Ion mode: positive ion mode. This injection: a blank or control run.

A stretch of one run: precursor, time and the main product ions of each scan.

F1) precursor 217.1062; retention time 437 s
217.103:999 170.997:69 150.936:58 133.927:61

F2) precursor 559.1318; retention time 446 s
559.131:999 557.321:32 557.232:33 548.685:25 542.193:29 539.106:28 525.287:52 515.551:29 409.354:34 374.096:63 373.096:33 365.155:31 356.069:36 355.072:24 301.221:41 301.055:53 300.063:25 299.086:56 299.064:25 293.909:37 283.040:32 281.053:45 268.004:27 244.047:24 225.037:33 211.091:25 167.054:27 97.063:63

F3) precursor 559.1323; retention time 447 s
559.131:999 548.638:16 487.287:18 447.126:20 425.148:12 377.092:24 375.088:22 374.103:23 373.099:52 372.106:68 371.102:22 357.057:13 356.067:13 336.264:23 302.056:15 301.058:24 288.004:15 285.002:21 284.031:13 281.047:13 268.999:17 267.999:16 266.995:23 226.062:19 225.047:33 224.062:15 223.065:40 207.033:18

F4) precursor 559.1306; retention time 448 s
559.129:999 549.239:32 545.345:38 524.140:28 521.366:23 516.023:30 455.301:20 431.098:21 410.854:21 407.215:26 375.093:55 373.093:54 372.108:32 358.081:18 357.068:27 356.071:24 333.168:18 309.315:19 299.083:20 299.054:19 295.244:24 286.937:23 267.995:26 265.020:24 254.105:19 249.104:28 226.057:23 89.061:25

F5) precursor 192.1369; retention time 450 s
192.138:999 140.941:35 135.036:29 133.101:45 120.061:28 119.049:295

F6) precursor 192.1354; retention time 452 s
192.139:999 124.095:63 120.927:37 119.049:302

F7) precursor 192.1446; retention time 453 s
149.931:97 135.054:129 119.047:999 119.022:126 118.056:55 109.089:103

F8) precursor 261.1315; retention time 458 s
261.132:999 258.769:56 177.110:68 157.911:104 145.072:62

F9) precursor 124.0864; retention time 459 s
124.087:999 116.972:36

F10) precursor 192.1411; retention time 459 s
192.139:999 149.092:52 149.069:31 135.037:42 120.063:77 119.049:180 91.052:48

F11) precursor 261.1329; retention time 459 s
261.133:999 259.167:57 227.176:63 221.047:76 204.063:90

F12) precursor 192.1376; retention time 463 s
192.136:999 166.120:42 119.049:378

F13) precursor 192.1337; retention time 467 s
175.109:179 150.088:157 120.048:134 119.049:999

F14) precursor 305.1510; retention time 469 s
303.154:999 289.287:420 289.105:736 234.010:447 193.015:500

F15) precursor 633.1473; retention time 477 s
633.145:999 631.418:224 631.345:126 611.394:89 537.018:74 490.023:80 445.113:86 434.394:74 396.369:74 374.093:111 373.097:163 371.104:71 361.029:71 360.036:77 357.070:68 355.064:68 341.030:80 300.063:68 263.187:92 225.058:74 224.928:68 209.036:95 207.032:68 195.074:77 175.134:68 168.058:71 133.087:71 108.085:298

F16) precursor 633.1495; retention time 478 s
633.147:999 631.359:31 631.319:38 517.003:23 448.109:24 447.111:34 446.124:34 430.114:26 375.099:36 374.110:60 374.082:28 373.096:114 372.095:40 371.105:25 357.066:73 356.066:25 287.010:36 284.023:29 283.041:46 281.051:23 270.975:28 267.004:53 226.083:25 225.060:31 225.043:44 223.063:79 117.103:23 99.081:23

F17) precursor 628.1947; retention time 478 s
625.039:182 446.112:162 445.115:372 429.088:122 374.111:185 372.100:582 371.103:999 359.031:148 357.046:156 356.078:122 355.068:871 342.986:122 341.019:162 301.059:241 299.064:386 285.007:219 283.038:165 281.052:511 268.000:150 267.000:641 226.042:165 225.043:338 223.064:460 209.029:111 208.031:150 207.036:369 182.979:125 149.045:182

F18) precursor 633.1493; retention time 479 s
633.151:999 631.433:13 631.359:32 617.432:14 448.122:15 447.121:16 446.107:11 374.094:19 373.099:64 372.097:30 371.101:56 358.070:15 357.914:13 357.069:84 356.053:25 355.060:20 299.085:34 297.078:15 295.211:16 282.053:12 281.042:14 281.027:13 269.005:14 268.004:12 227.054:14 225.073:15 224.065:21 223.147:12

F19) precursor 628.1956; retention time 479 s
625.325:72 625.040:165 469.372:74 447.105:72 446.123:136 445.119:269 373.099:180 372.101:271 371.099:999 359.029:70 358.059:89 357.067:257 357.022:76 356.071:151 355.072:643 299.064:333 285.012:180 281.048:136 267.000:93 265.018:138 241.080:95 225.041:322 224.062:199 223.061:429 208.037:68 207.030:221 191.001:81 167.058:148

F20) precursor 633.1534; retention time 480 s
633.153:999 631.353:472 631.102:68 613.343:57 455.252:68 449.252:57 448.124:100 447.104:66 436.987:64 425.216:57 413.272:73 373.102:141 373.055:66 372.116:89 371.272:68 371.104:157 357.061:105 356.065:64 300.064:55 285.982:68 226.056:66 223.062:87 211.091:62 195.147:73 175.135:59 166.126:71 133.972:52 80.948:52

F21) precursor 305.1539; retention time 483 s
303.146:571 262.830:571 245.113:514 216.867:485 190.045:457 184.887:599 178.138:999 175.961:599 138.907:714

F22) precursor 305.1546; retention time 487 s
305.157:999 303.263:70 303.142:107 270.133:46 262.832:55 207.137:67 193.114:55 167.075:46

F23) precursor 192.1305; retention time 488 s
150.103:118 120.050:129 119.089:65 119.046:999 100.075:122

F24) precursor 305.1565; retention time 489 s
305.154:999 303.148:51 213.006:51 192.874:54

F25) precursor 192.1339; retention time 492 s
192.137:999 151.085:15 120.040:20 119.049:273

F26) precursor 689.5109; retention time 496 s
689.511:999 687.422:69 686.973:57 686.458:78 686.280:54 686.161:81 633.152:63 632.412:75 619.925:57 525.017:54 394.034:125 392.361:51 382.193:63 371.216:51 370.381:95 361.191:95 321.165:60 310.020:60 261.846:89 221.133:78 206.087:63 205.162:98 190.902:86 175.107:89 123.041:60 118.095:66 116.056:57 85.064:110

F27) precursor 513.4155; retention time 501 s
510.269:666 510.148:832 498.328:832 476.370:999 470.933:566 469.754:533 371.255:699 203.051:865 166.096:599 153.061:999 137.057:766 124.040:666 121.060:932

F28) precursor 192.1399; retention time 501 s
192.138:999 135.085:30 119.048:399 118.063:34

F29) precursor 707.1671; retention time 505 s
707.168:999 705.475:101 705.300:51 560.712:67 462.898:51 435.345:51 430.093:105 373.098:162 372.112:59 361.029:57 356.069:61 303.977:57 300.072:70 281.047:95 274.193:70 271.145:78 267.994:55 217.102:63 213.070:55 203.052:55 189.116:57 166.064:61 133.082:53 127.147:48 117.092:61 101.070:48 99.083:67 89.064:67

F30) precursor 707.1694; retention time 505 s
707.168:999 693.091:17 521.142:17 447.136:30 446.112:25 431.089:34 430.089:20 430.053:19 374.097:17 374.073:18 373.095:108 372.103:66 371.098:35 361.017:22 360.028:32 358.065:18 357.063:25 356.088:30 297.078:22 285.011:34 283.027:24 254.963:16 227.052:20 225.057:41 223.063:39 210.110:23 207.027:18 204.154:26
